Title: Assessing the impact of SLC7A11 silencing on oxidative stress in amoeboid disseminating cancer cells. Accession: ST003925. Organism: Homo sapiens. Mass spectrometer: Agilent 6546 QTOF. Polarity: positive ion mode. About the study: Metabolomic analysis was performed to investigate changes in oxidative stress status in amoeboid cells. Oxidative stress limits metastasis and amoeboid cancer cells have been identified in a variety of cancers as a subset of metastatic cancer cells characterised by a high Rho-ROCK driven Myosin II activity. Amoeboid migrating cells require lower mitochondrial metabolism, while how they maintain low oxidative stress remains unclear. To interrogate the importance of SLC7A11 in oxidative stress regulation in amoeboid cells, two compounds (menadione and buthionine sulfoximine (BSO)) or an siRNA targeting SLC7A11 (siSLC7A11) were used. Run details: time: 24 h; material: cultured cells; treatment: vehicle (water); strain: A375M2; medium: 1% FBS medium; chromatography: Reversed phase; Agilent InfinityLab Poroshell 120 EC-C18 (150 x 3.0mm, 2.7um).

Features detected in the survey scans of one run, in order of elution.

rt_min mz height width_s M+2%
10.14 377.176 7.5e3 3 -
10.14 637.297 7.4e3 4 -
10.14 202.106 7.1e3 5 -
10.14 227.101 7.0e3 6 -
10.14 474.304 6.5e3 5 -
10.14 396.884 5.8e3 11 -
10.15 133.031 2.2e4 6 -
10.15 319.068 2.0e4 5 -
10.15 489.014 1.3e4 5 -
10.15 510.995 9.4e3 4 -
10.15 199.106 7.8e3 5 -
10.15 313.051 7.1e3 4 -
10.15 337.025 5.5e3 5 -
10.17 453.341 1.8e4 6 -
10.17 669.317 1.0e4 6 -
10.19 414.128 3.0e4 5 -
10.19 669.304 1.6e4 6 -
10.19 290.137 1.1e4 4 -
10.19 631.349 8.5e3 5 -
10.19 392.146 7.8e3 7 -
10.19 457.733 7.6e3 12 -
10.20 891.472 2.1e4 8 20
10.20 290.194 1.7e4 5 -
10.20 886.515 5.8e3 6 -
10.22 198.952 3.6e4 118 -
10.22 220.934 3.3e4 84 -
10.22 112.111 2.8e4 4 -
10.22 183.148 2.7e4 4 -
10.22 144.065 2.2e4 6 -
10.22 113.070 1.9e4 4 -
10.22 295.095 1.9e4 6 -
10.22 493.039 1.6e4 6 -
10.22 169.132 1.4e4 4 -
10.22 190.179 1.4e4 4 -
10.22 647.020 1.3e4 5 -
10.22 158.117 1.3e4 5 -
10.22 125.070 1.1e4 4 -
10.22 457.070 1.1e4 5 -
10.22 183.112 1.0e4 5 -
10.22 551.234 9.6e3 4 -
